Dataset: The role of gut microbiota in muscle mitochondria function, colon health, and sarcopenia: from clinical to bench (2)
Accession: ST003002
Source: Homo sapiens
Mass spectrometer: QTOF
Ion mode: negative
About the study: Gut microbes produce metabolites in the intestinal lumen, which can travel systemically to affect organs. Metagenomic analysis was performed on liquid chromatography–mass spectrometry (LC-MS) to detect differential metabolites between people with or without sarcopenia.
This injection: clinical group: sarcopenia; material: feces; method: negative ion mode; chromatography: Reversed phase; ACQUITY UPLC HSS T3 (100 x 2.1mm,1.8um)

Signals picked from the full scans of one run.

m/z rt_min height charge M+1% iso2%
192.958 8.23 6.2e2 - - -
195.933 8.23 5.2e2 - - -
201.904 8.23 4.3e2 - - -
160.935 8.23 3.8e2 - - -
244.199 8.23 3.4e2 - - -
173.012 8.23 2.6e2 - - -
313.238 8.24 4.9e2 - - -
455.245 8.25 1.1e3 - - -
285.206 8.25 5.0e2 - - -
197.963 8.26 3.6e2 - - -
473.287 8.27 8.0e2 - - -
555.221 8.27 4.4e2 - - -
449.243 8.28 1.4e3 1 35 38
576.188 8.28 9.3e2 - - -
884.517 8.28 4.3e2 - - -
552.125 8.29 1.2e3 1 26 82
477.270 8.29 1.1e3 - - -
573.195 8.29 7.5e2 - - -
516.148 8.29 5.2e2 - - -
518.146 8.29 4.4e2 - - -
511.233 8.29 4.0e2 - - -
161.914 8.31 1.4e3 - - -
515.303 8.32 1.0e3 1 33 -
489.194 8.32 9.8e2 1 51 -
851.612 8.32 3.0e2 - - -
132.900 8.32 1.0e3 - - -
390.228 8.32 3.2e2 - - -
101.925 8.32 2.9e2 - - -
449.289 8.33 1.1e3 - - -
779.542 8.33 4.1e2 - - -
895.659 8.34 8.1e2 - - -
597.177 8.34 3.7e2 - - -
378.248 8.35 9.5e2 - - -
534.302 8.35 9.0e2 1 56 -
896.664 8.35 8.9e2 - - -
534.266 8.35 7.6e2 - - -
351.230 8.35 7.5e2 - - -
535.266 8.35 5.5e2 - - -
599.175 8.35 4.1e2 - - -
768.861 8.35 3.8e2 - - -
650.865 8.35 2.8e2 - - -
435.330 8.36 1.3e3 - - -
494.294 8.36 7.4e2 - - -
171.139 8.36 5.2e2 - - -
576.253 8.36 3.5e2 - - -
955.666 8.37 1.5e3 1 63 25
498.324 8.37 5.6e2 - - -
518.338 8.37 4.6e2 - - -
554.300 8.38 1.5e3 1 29 36
636.260 8.38 8.7e2 1 43 -
504.308 8.39 6.0e2 - - -
281.248 8.41 4.6e2 - - -
284.931 8.41 3.3e2 - - -
101.002 8.42 4.2e2 - - -
476.275 8.43 5.9e2 - - -
102.923 8.43 3.3e2 - - -
211.000 8.43 3.1e2 - - -
198.907 8.43 2.9e2 - - -
270.974 8.44 3.2e2 - - -
383.327 8.45 5.6e2 - - -
255.821 8.45 4.4e2 - - -
216.880 8.46 7.6e2 - - -
219.845 8.46 5.5e2 - - -
634.887 8.47 3.8e2 - - -
117.020 8.47 3.6e2 - - -
500.912 8.47 3.0e2 - - -
222.952 8.48 1.0e3 - - -
512.321 8.48 7.9e2 1 53 -
221.842 8.48 4.0e2 - - -
255.232 8.48 3.1e2 - - -
154.944 8.48 2.8e2 - - -
485.303 8.49 7.4e2 - - -
170.887 8.49 4.9e2 - - -
244.199 8.49 3.8e2 - - -
210.999 8.49 3.1e2 - - -
243.790 8.50 3.9e2 - - -
453.231 8.50 3.5e2 - - -
143.991 8.50 3.0e2 - - -
201.025 8.51 5.1e2 - - -
515.303 8.52 1.5e3 1 31 -
515.205 8.52 2.6e2 - - -
197.190 8.53 5.1e2 - - -
192.958 8.53 5.0e2 - - -
241.180 8.54 1.1e3 - - -
1058.841 8.55 1.6e3 1 54 -
1031.822 8.55 6.9e2 1 83 -
1055.868 8.55 5.6e2 - - -
195.932 8.55 4.3e2 - - -
770.861 8.55 3.6e2 - - -
284.931 8.55 3.4e2 - - -
141.017 8.56 8.4e2 - - -
554.340 8.56 4.5e2 - - -
201.905 8.56 3.5e2 - - -
159.939 8.56 3.8e2 - - -
218.876 8.57 5.3e2 - - -
211.946 8.58 7.5e2 - - -
323.222 8.59 3.5e2 - - -
60.988 8.60 3.8e2 - - -
969.793 8.61 1.3e3 1 72 -
257.819 8.61 5.2e2 - - -
460.282 8.61 4.4e2 - - -
1045.672 8.61 3.5e2 - - -
515.204 8.62 6.5e2 - - -
478.275 8.62 4.7e2 - - -
509.338 8.63 1.1e3 1 31 33
59.015 8.63 7.2e2 - - -
516.307 8.64 3.5e2 - - -
102.924 8.65 3.1e2 - - -
101.925 8.66 3.2e2 - - -
154.944 8.66 3.3e2 - - -
510.235 8.67 5.3e2 - - -
390.227 8.67 3.7e2 - - -
515.274 8.67 2.7e2 - - -
905.560 8.68 1.7e3 1 43 -
255.232 8.68 1.3e3 - - -
160.935 8.68 4.1e2 - - -
927.542 8.68 3.9e2 - - -
211.000 8.68 2.6e2 - - -
537.254 8.69 1.3e3 1 29 -
534.279 8.69 3.8e2 - - -
311.222 8.70 5.4e2 - - -
114.949 8.70 2.7e2 - - -
119.948 8.71 3.0e2 - - -
455.246 8.73 1.8e3 1 28 -
797.648 8.73 9.7e2 1 43 -
773.603 8.73 8.7e2 1 60 -
855.562 8.73 8.1e2 1 52 -
210.949 8.73 4.5e2 - - -
211.946 8.73 3.6e2 - - -
204.970 8.74 4.2e2 - - -
170.887 8.74 3.8e2 - - -
497.292 8.76 5.3e2 - - -
172.884 8.76 3.8e2 - - -
480.308 8.76 1.1e3 - - -
530.300 8.77 1.7e3 1 27 34
197.906 8.77 1.1e3 - - -
612.259 8.78 1.3e3 1 44 -
307.203 8.78 4.9e2 - - -
409.342 8.78 3.6e2 - - -
770.860 8.78 3.1e2 - - -
622.301 8.81 3.2e2 - - -
527.153 8.81 3.2e2 - - -
212.911 8.81 3.0e2 - - -
239.066 8.82 1.6e3 - - -
245.895 8.82 1.6e3 - - -
373.273 8.82 5.1e2 - - -
160.935 8.84 3.7e2 - - -
241.793 8.86 4.5e2 - - -
119.947 8.86 3.8e2 - - -
199.902 8.86 4.6e2 - - -
210.949 8.87 4.9e2 - - -
243.790 8.87 4.2e2 - - -
257.819 8.87 3.4e2 - - -
114.949 8.89 3.4e2 - - -
195.932 8.90 4.2e2 - - -
197.190 8.90 3.6e2 - - -
770.860 8.91 3.2e2 - - -
226.977 8.91 2.7e2 - - -
199.170 8.92 1.7e3 - - -
225.926 8.92 9.5e2 - - -
211.946 8.92 5.5e2 - - -
491.336 8.93 3.6e2 - - -
355.263 8.94 3.8e2 - - -
200.173 8.95 2.7e2 - - -
60.988 8.95 3.9e2 - - -
509.256 8.95 3.1e2 - - -
493.202 8.96 4.1e2 - - -
983.989 8.96 2.8e2 - - -
255.196 8.97 5.1e2 - - -
578.217 8.98 3.6e2 - - -
506.082 8.98 2.9e2 - - -
255.821 8.98 2.6e2 - - -
114.948 8.99 3.4e2 - - -
101.925 9.00 3.6e2 - - -
243.196 9.01 6.2e2 - - -
436.282 9.02 1.1e3 1 29 -
536.358 9.02 7.2e2 - - -
533.383 9.02 6.5e2 - - -
509.338 9.02 4.9e2 - - -
445.167 9.04 9.6e2 1 37 -
527.153 9.04 4.8e2 - - -
430.218 9.04 4.0e2 - - -
271.227 9.05 8.3e2 - - -
257.211 9.05 1.2e3 - - -
301.253 9.05 9.0e2 - - -
580.359 9.06 7.1e2 - - -
638.273 9.06 3.2e2 - - -
466.292 9.06 2.9e2 - - -
269.211 9.07 1.2e3 - - -
583.334 9.07 5.5e2 - - -
492.292 9.07 4.0e2 - - -
556.316 9.08 3.9e2 - - -
529.220 9.09 8.0e2 - - -
194.988 9.09 2.8e2 - - -
471.346 9.10 5.9e2 - - -
102.923 9.10 2.9e2 - - -
390.227 9.10 5.7e2 - - -
170.887 9.10 3.0e2 - - -
549.287 9.12 5.9e2 - - -
500.912 9.13 2.8e2 - - -
